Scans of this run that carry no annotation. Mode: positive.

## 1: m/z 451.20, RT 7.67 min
DOMINANT [>60%]: 100.0757 109.0649 119.0856 135.0805 159.1172 168.1391 171.1167 215.1074 313.1429 331.1525 447.3476
MAJOR [25-60%]: 81.0702 95.0492 95.0855 105.0699 107.0856 109.1009 137.0958 145.1017 149.0959 173.1331 177.0910 183.1171 189.0906 197.1324 201.0913 225.0918 227.1070 231.1368 281.1519 299.1270 299.1631 341.1397 355.1540 373.1658 419.1718

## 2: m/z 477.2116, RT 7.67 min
DOMINANT [>60%]: 477.2115
MAJOR [25-60%]: 119.0860 123.0803
MINOR [5-25%]: 81.0702 83.0495 93.0699 95.0492 95.0857 107.0856 109.0651 121.1017 131.0855 131.1181 133.1010 135.0810 135.1170 147.0811 159.0809 159.1172 161.0965 163.0757 163.1118 171.1173 203.1062 215.1072 239.1083 243.1400 321.1837 325.1803 335.1646 353.1758 381.1693 395.1842 431.2038 445.1461 459.2418

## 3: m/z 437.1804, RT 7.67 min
DOMINANT [>60%]: 437.1801
MINOR [5-25%]: 107.0857 133.1011 135.0805 145.1014 149.0962 151.0751 157.1018 159.1173 161.0961 171.1169 173.0965 195.1174 197.1325 203.1068 211.1124 223.1127 229.1221 241.1230 253.1227 257.1169 271.1339 285.1125 313.1431 327.1588 341.1380 341.1757 405.1535
TRACE [<5%]: 187.1116 191.1066 227.1076 227.1428 243.1010 243.1373 383.1868 401.1981

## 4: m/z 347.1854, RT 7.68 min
DOMINANT [>60%]: 347.1848
MAJOR [25-60%]: 283.1691 301.1794 329.1747
MINOR [5-25%]: 93.0700 95.0855 107.0857 119.0859 121.0649 121.1012 133.1014 135.0805 145.1014 147.1169 157.1015 159.1172 171.1167 173.0967 185.0963 185.1324 199.1123 225.1277 227.1069 227.1438 241.1230 241.1582 255.1388 255.1755 269.1182 269.1533 283.1335 287.1290 287.1643 301.1425 311.1636 329.1374

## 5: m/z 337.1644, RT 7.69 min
DOMINANT [>60%]: 235.1326 319.1539 337.1634
MAJOR [25-60%]: 151.0755 157.1014 161.0964 171.1166 175.1126 189.1280 217.1227 231.1019 231.1371 245.1536 259.1333 273.1486 305.1386
MINOR [5-25%]: 97.0285 109.1015 133.1015 147.1171 159.1174 173.0963 189.0912 191.1068 199.1116 203.1069 207.1380 213.1277 227.1434 241.1229 245.1174 273.1843 277.1436 291.1597 301.1437 319.1902

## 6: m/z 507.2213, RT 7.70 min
DOMINANT [>60%]: 507.2221
MINOR [5-25%]: 93.0700 95.0490 95.0857 105.0700 107.0857 111.0809 119.0859 121.1013 127.0759 131.0862 133.1022 143.0858 145.1008 147.1169 149.0971 159.1175 163.0759 165.0912 169.0859 169.1010 171.1175 185.1327 189.0908 195.1184 199.1123 203.0699 205.1216 241.1238 249.1099 253.1229 265.1249 327.1584 353.1735 447.3467 475.1980

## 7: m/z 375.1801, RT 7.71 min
DOMINANT [>60%]: 375.1794
MAJOR [25-60%]: 357.1699
MINOR [5-25%]: 93.0701 105.0700 107.0856 119.0858 121.1012 143.0858 145.1012 157.1013 159.1174 171.1172 173.0961 183.1170 185.1329 195.1172 197.0963 199.1121 209.1330 225.1272 227.1078 237.1274 241.1217 255.1385 269.1532 283.1330 283.1689 297.1480 301.1426 311.1630 315.1591 317.1729 329.1750 339.1597 343.1566 357.2076

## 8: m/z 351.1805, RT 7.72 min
DOMINANT [>60%]: 273.1488 287.1639 333.1700 351.1799
MAJOR [25-60%]: 81.0702 107.0857 109.0650 121.1012 135.0805 145.1020 157.1016 159.1167 171.1168 175.1117 185.1330 187.1117 189.1279 199.1116 201.1279 213.0912 213.1278 217.1230 227.1439 231.1029 231.1380 245.1173 245.1532 259.1690 269.1534 287.2001 291.1231 305.1746 315.1587 315.1957 319.1549 333.2065

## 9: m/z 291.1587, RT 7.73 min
DOMINANT [>60%]: 247.1330
MAJOR [25-60%]: 93.0700 154.0627 291.1588
MINOR [5-25%]: 91.0544 107.0857 119.0857 125.0235 131.0857 133.1013 143.0858 145.1014 153.0550 155.0707 157.1015 159.1171 161.0962 167.0706 171.1169 173.0965 173.1327 185.1327 187.1120 213.1274 215.1071 231.1017 245.1537 246.1252 259.1333 273.1484
TRACE [<5%]: 95.0493 105.0700 121.0649 147.0806 147.1171 231.1374

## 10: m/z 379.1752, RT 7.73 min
DOMINANT [>60%]: 379.1746
MAJOR [25-60%]: 157.1016 171.1169 199.1123 213.1275 241.1224 255.1381 259.1322 273.1489 283.1329 301.1428 315.1585 319.1543 329.1408 333.1697 343.1911 347.1479 361.1632 361.2024
MINOR [5-25%]: 107.0857 119.0859 145.1012 159.1171 161.0964 175.1124 185.1326 187.1119 189.0912 217.1230 227.1068 269.1176 269.1542 287.1277 301.1789 315.1955 343.1534

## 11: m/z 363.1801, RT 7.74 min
DOMINANT [>60%]: 345.1703 363.1800
MAJOR [25-60%]: 197.1326 243.1373 257.1538 271.1696 285.1486 299.1640 317.1749 327.1592
MINOR [5-25%]: 95.0857 107.0855 119.0855 143.0857 145.1015 157.1012 159.0807 159.1170 161.0965 169.1017 171.1169 183.1170 185.0965 187.1124 199.1116 211.1118 217.1231 225.1278 229.1223 239.1434 243.1010 253.1583 267.1372 303.1241 303.1599 331.1537

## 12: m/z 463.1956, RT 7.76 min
DOMINANT [>60%]: 463.2009
MINOR [5-25%]: 85.0648 93.0699 95.0856 105.0700 107.0854 109.0651 109.1013 119.0854 121.1011 123.0804 133.1015 143.0861 145.1014 157.1015 159.0806 171.1173 177.0920 179.1063 187.1109 195.1172 199.1117 225.1278 255.1377 339.1592 381.2102 387.1765 399.2175 403.1726 431.1673 445.1829 447.3479
TRACE [<5%]: 135.0812 159.1168 209.1335 265.1218

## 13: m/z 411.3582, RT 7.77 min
DOMINANT [>60%]: 393.3476 411.3581
MAJOR [25-60%]: 81.0700 95.0858 107.0856 109.1013 239.2116 375.3372
MINOR [5-25%]: 83.0494 93.0698 105.0700 119.0856 121.1014 135.1171 145.1010 153.0550 171.1172 199.1111 213.1281 217.1226 219.1022 229.1220 241.1221 255.1373 269.1535 283.1330 291.1240 301.1101 301.1425 315.1587 319.1160 322.3108 333.1694 361.1674 363.3368 375.1807

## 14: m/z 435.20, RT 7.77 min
DOMINANT [>60%]: 81.0702 93.0702 107.0857 119.0858 121.1012 157.1017 171.1167 173.0961 229.1218 241.1231 279.1375 297.1479 325.1421 339.1597 357.1716 403.1373 417.1911
MAJOR [25-60%]: 95.0854 105.0699 109.0648 123.0808 133.1013 135.0816 145.1020 147.1175 159.0804 177.0910 185.1320 211.1136 223.1132 237.1275 283.1668 311.1637 315.1587 329.1755 399.1800

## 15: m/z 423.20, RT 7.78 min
DOMINANT [>60%]: 105.0702 119.0859 143.0860 169.1025 173.0969 175.1119 197.0960 215.1063 229.1226 243.1015 285.1130 299.1279 299.1638 303.1602 313.1430 327.1233 345.1702 359.1866 373.1644 387.1813 391.1397 405.1919
MAJOR [25-60%]: 107.0857 109.0646 135.0803 145.1015 147.0809 159.0801 177.0907 185.0965 213.1275 225.0922 239.1074 257.1168 281.1537 313.1078

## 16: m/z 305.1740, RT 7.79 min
DOMINANT [>60%]: 305.1739
MAJOR [25-60%]: 171.1169 199.1118 217.1591 245.1540 259.1694 287.1640
MINOR [5-25%]: 105.0701 107.0857 109.0649 119.0857 133.1015 145.1015 149.0965 151.0756 157.1011 159.1175 161.0961 173.1330 185.0961 185.1328 187.1119 189.0916 199.1482 201.1275 203.1067 213.1272 217.1241 227.1068 227.1425 231.1017 231.1384 241.1589 245.1162 259.1335 269.1532

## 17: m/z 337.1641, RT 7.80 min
DOMINANT [>60%]: 235.1331 337.1628
MAJOR [25-60%]: 97.0285 151.0753 259.1338 273.1489 319.1544 319.1904
MINOR [5-25%]: 119.0855 131.0856 133.1020 135.0807 145.1018 157.1021 159.1172 161.0961 171.1169 173.0963 175.1124 185.1323 189.0914 189.1272 203.1070 207.1382 213.1274 217.1222 231.1020 231.1383 241.1223 245.1169 277.1435 291.1590 301.1430 301.1801 305.1385 305.1751

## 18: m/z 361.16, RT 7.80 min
DOMINANT [>60%]: 361.1635
MINOR [5-25%]: 105.0702 107.0857 109.0654 119.0857 121.1015 133.1017 145.1016 157.1014 159.1171 169.1016 171.1172 173.0965 183.1171 185.1332 199.1124 211.1485 223.1120 223.1479 227.1073 227.1436 241.1232 255.1378 269.1533 280.1266 283.1328 283.1685 297.1484 297.1844 301.1433 301.1796 315.1584 315.1956 325.1799 343.1540 343.1899

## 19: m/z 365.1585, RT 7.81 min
DOMINANT [>60%]: 365.1575
MINOR [5-25%]: 107.0858 109.0650 121.1015 133.1013 145.1018 157.1012 159.0809 159.1174 171.1173 173.0967 185.1329 187.1124 189.1280 199.1118 213.1276 217.1236 227.1069 227.1435 241.1226 241.1597 245.1174 259.1331 259.1683 273.1486 283.1701 287.1275 287.1634 301.1797 305.1384 319.1535 319.1911 329.1745 333.1312 333.1696 347.1855

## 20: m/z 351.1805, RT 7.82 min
DOMINANT [>60%]: 235.1328 277.1415 287.1639 333.1698 351.1799
MAJOR [25-60%]: 107.0859 109.0650 119.0858 121.1013 133.1014 135.0806 143.0863 145.1014 157.1017 159.1170 161.0963 171.1172 185.0964 185.1325 199.1124 203.1069 213.0915 213.1279 217.1230 227.1432 231.1373 245.1538 255.1375 259.1333 259.1689 269.1530 273.1121 273.1495 305.1743 315.1587 333.2071

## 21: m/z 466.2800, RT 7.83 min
DOMINANT [>60%]: 448.2700 466.2805
MINOR [5-25%]: 84.0447 102.0550 124.0760 142.0862 234.1490
TRACE [<5%]: 81.0701 85.0649 107.0856 111.0441 119.0857 121.0648 125.0602 128.0707 129.0546 135.0805 145.1005 153.0550 159.1171 171.1170 185.1319 199.1125 211.1106 222.1491 239.1422 247.1322 283.1698 301.1790 329.1758 371.1476 371.1876 399.1805 431.2107 447.3448 449.1769

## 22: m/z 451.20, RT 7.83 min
DOMINANT [>60%]: 107.0856 109.0649 135.0804 253.1227 373.1641 419.1717
MAJOR [25-60%]: 81.0701 93.0699 105.0701 119.0853 121.1012 149.0966 157.1011 159.0810 171.1173 173.0958 177.0918 191.1072 225.1280 239.1060 241.1225 271.1330 281.1173 295.1331 295.1674 299.1279 313.1450 327.1948 329.1750 337.1810 341.1378 387.1815 401.1573 415.1721 433.2269 447.3469

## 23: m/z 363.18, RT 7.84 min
DOMINANT [>60%]: 345.1703 363.1795
MAJOR [25-60%]: 83.0494 285.1477 299.1642 317.1752 327.1595
MINOR [5-25%]: 107.0856 119.0856 121.1012 133.1015 145.1013 157.1015 159.1173 169.1014 171.1168 183.1172 185.1331 187.1119 189.0914 197.0964 197.1322 199.1119 201.0908 211.1485 215.1077 225.1278 239.1432 243.1012 243.1383 257.1539 271.0962 271.1324 271.1692 303.1585 313.1436

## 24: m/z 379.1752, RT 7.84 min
DOMINANT [>60%]: 379.1740
MINOR [5-25%]: 107.0857 133.1012 145.1014 159.1173 171.1170 173.0964 185.1328 199.1120 203.1071 213.1277 227.1070 227.1439 231.1381 241.1223 245.1178 255.1379 259.1335 269.1543 273.1485 283.1328 283.1700 287.1271 287.1637 301.1430 301.1800 315.1589 315.1960 319.1537 329.1383 333.1690 343.1529 343.1909 347.1496 361.1613 361.2017

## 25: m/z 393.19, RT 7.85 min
DOMINANT [>60%]: 393.1913
MAJOR [25-60%]: 81.0701 95.0857 119.0857 121.1012 145.1015 171.1169 185.1325 187.1117 199.1117 203.1068 229.1230 231.1016 255.1378 269.1544 273.1117 273.1466 283.1321 283.1686 287.1646 297.1478 301.1427 311.1632 315.1226 315.1588 329.1754 333.1687 343.1540 347.1853 357.1697 361.1652 375.1797
MINOR [5-25%]: 157.1015 173.0968 213.1277 227.1071

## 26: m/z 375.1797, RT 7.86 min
DOMINANT [>60%]: 375.1791
MAJOR [25-60%]: 357.1697
MINOR [5-25%]: 95.0858 107.0857 119.0858 133.1012 157.1016 159.1170 171.1171 183.1176 223.1486 225.1267 227.1431 237.1277 241.1227 251.1437 255.1012 255.1370 269.1543 279.1382 283.1349 283.1687 297.1483 301.1435 311.1641 311.2003 313.1778 315.1211 315.1585 329.1743 339.1582 339.1957 343.1548 357.2069
TRACE [<5%]: 81.0702 135.0804

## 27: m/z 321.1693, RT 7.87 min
DOMINANT [>60%]: 321.1675
MINOR [5-25%]: 83.0492 89.0596 95.0856 97.1013 107.0854 119.0857 131.0856 133.1010 145.1012 151.0966 157.1013 159.1170 161.0959 171.1171 173.0963 173.1325 175.1120 177.0900 187.1121 197.1328 201.1273 215.1079 215.1432 219.1018 219.1386 229.1586 233.1538 243.1379 247.0963 257.1536 261.1480 275.1638 285.1486 303.1589 303.1950

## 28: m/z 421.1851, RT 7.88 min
DOMINANT [>60%]: 421.1898
MINOR [5-25%]: 95.0855 105.0700 107.0856 109.0651 111.0803 119.0858 121.0649 121.1013 133.1010 137.0963 145.1013 161.0963 163.0756 183.1167 223.1129 241.1222 255.1383 269.1188 269.1523 283.1326 297.1487 311.1643 325.1435 325.1803 329.1390 339.1964 343.1538 343.1928 357.1702 357.2076 371.1480 385.1623 389.1583 403.1753 403.2178

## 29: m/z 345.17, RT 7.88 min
DOMINANT [>60%]: 345.1691
MINOR [5-25%]: 105.0700 107.0858 119.0858 131.0854 133.1014 143.0853 145.1012 157.1019 169.1018 173.0963 183.1170 211.1121 211.1483 215.1431 225.1277 239.1428 253.1608 257.1546 281.1533 285.1487 299.1636 327.1593 327.1946
TRACE [<5%]: 81.0701 93.0699 95.0856 109.0648 155.0860 187.1118 199.1485 215.1073 253.1220 267.1006 271.1690 285.1135

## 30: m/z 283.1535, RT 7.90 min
DOMINANT [>60%]: 125.0962 223.1330
MAJOR [25-60%]: 107.0856 149.0600 181.1224
MINOR [5-25%]: 83.0857 85.0286 139.0754 139.1118 141.0548 145.1012 163.0757 165.0911 187.1118 205.1226 209.0809
TRACE [<5%]: 81.0701 83.0493 93.0701 95.0856 97.0285 99.0443 109.0650 119.0856 121.1012 123.0807 125.0599 135.0810 159.1171 163.1120 167.0710 177.0913 177.1275 191.1065 209.1171 227.0921

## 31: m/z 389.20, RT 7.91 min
DOMINANT [>60%]: 389.1955
MINOR [5-25%]: 107.0854 119.0857 131.0850 133.1014 149.0962 157.1013 159.1172 169.1012 171.1175 173.0957 185.1323 197.1327 237.1275 243.1514 283.1321 283.1680 297.1477 297.1823 311.1310 311.1630 325.1791 329.1379 329.1747 343.1535 343.1913 345.1694 353.1751 371.1474 371.1862
TRACE [<5%]: 137.0597 145.1017 269.1183 325.2150 353.2121 357.1321

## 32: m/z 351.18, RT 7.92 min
DOMINANT [>60%]: 273.1488 287.1641 305.1740 315.1581 333.1691 351.1799
MAJOR [25-60%]: 95.0857 105.0703 107.0857 119.0859 121.1008 133.1014 145.1014 157.1014 159.1175 171.1168 173.0965 175.1124 185.0959 187.1121 199.1122 213.1282 217.0865 217.1228 227.1434 231.1020 231.1383 235.1337 241.1588 245.1550 255.1377 259.1323 269.1540 273.1127 301.1436 319.1548

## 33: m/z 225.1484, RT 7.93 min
DOMINANT [>60%]: 85.0285 121.1013
MAJOR [25-60%]: 107.0856 123.1169 125.0962 139.1118 149.0963 167.1071 225.1489
MINOR [5-25%]: 81.0701 83.0492 83.0859 93.0700 95.0856 97.0649 97.1010 99.0439 105.0700 109.0648 109.1012 119.0857 123.0807 137.0959 147.1170 151.0755 165.0915 165.1275 179.1063 183.1384 207.1383 207.1577
TRACE [<5%]: 137.0598 141.1269 147.0807 161.1329 193.0853

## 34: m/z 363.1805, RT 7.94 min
DOMINANT [>60%]: 345.1696 363.1793
MAJOR [25-60%]: 159.1167 257.1546 271.1670 285.1482 299.1639 303.1585 317.1746 327.1588 331.1537
MINOR [5-25%]: 93.0700 107.0858 119.0857 143.0709 145.1014 157.1015 171.1173 173.0965 183.1169 187.1116 197.0963 197.1322 199.1118 201.1272 211.1123 225.1280 229.1229 239.1431 243.1016 243.1386 253.1228 267.1384 271.1329 303.1228 345.2081

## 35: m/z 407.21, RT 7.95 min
DOMINANT [>60%]: 109.0647 121.1012 199.1123 241.1225 255.1375 287.1265 325.1788 329.1367 329.1740 375.1420 389.1953 407.2061
MAJOR [25-60%]: 105.0699 107.0855 123.0803 133.1009 135.0800 157.1011 159.0800 159.1169 161.0965 185.0960 203.1064 213.1266 227.1064 269.1166 297.1475 301.1415 311.1270 315.1218 315.1584 343.1902 347.1471 347.1859 371.1850 389.1560

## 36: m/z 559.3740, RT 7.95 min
DOMINANT [>60%]: 559.3746
MAJOR [25-60%]: 541.3645
TRACE [<5%]: 79.0547 85.0283 93.0698 95.0491 107.0857 119.0855 138.9814 147.0803 175.1121 179.1813 468.4950 523.3525

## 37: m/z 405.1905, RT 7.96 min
DOMINANT [>60%]: 405.1900
MAJOR [25-60%]: 373.1642
MINOR [5-25%]: 79.0545 81.0703 95.0856 105.0701 107.0859 109.0645 119.0860 121.1015 123.0805 131.0857 133.1018 143.0856 145.1019 157.1015 159.1170 177.0905 183.1163 211.1120 225.1278 229.1221 253.1227 267.1385 281.1523 285.1487 299.1636 313.1433 327.1584 341.1757 341.2113 345.1690 359.1859 369.1692 387.1797 387.2193

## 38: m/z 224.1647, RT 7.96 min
DOMINANT [>60%]: 206.1542 224.1648
MINOR [5-25%]: 164.1069
TRACE [<5%]: 93.0698 95.0859 107.0857 113.9638 124.0759 131.9743 136.0758 141.9590 148.0754 150.0908 152.1072 155.9750 159.9697 163.0991 177.9569 178.1224 178.1592 180.1382 192.1007 200.9724

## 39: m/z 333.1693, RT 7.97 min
DOMINANT [>60%]: 333.1688
MAJOR [25-60%]: 269.1538 287.1640 315.1590
MINOR [5-25%]: 105.0701 107.0858 109.1015 119.0859 121.1014 131.0859 133.1015 145.1014 157.1015 159.0806 159.1172 161.0966 171.1171 173.0965 173.1331 177.0906 185.0968 185.1321 187.1119 199.1117 213.0910 213.1278 227.1430 241.1229 241.1587 245.1541 255.1375 259.1332 273.1494 297.1489 301.1426 315.1960

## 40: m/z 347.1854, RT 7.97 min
DOMINANT [>60%]: 347.1855
MAJOR [25-60%]: 291.1221 329.1748
MINOR [5-25%]: 93.0700 95.0855 107.0857 119.0855 131.0854 135.0804 145.1019 157.1019 159.1174 161.0965 171.1166 183.1169 199.1118 205.1225 209.0970 213.1281 225.1280 227.1076 227.1433 241.1229 241.1590 255.1378 255.1740 269.1177 269.1541 283.1690 287.1635 301.1428 301.1795 311.1638 315.1220 315.1597 329.1364

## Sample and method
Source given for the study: environmental samples
Instrument: Q Exactive
This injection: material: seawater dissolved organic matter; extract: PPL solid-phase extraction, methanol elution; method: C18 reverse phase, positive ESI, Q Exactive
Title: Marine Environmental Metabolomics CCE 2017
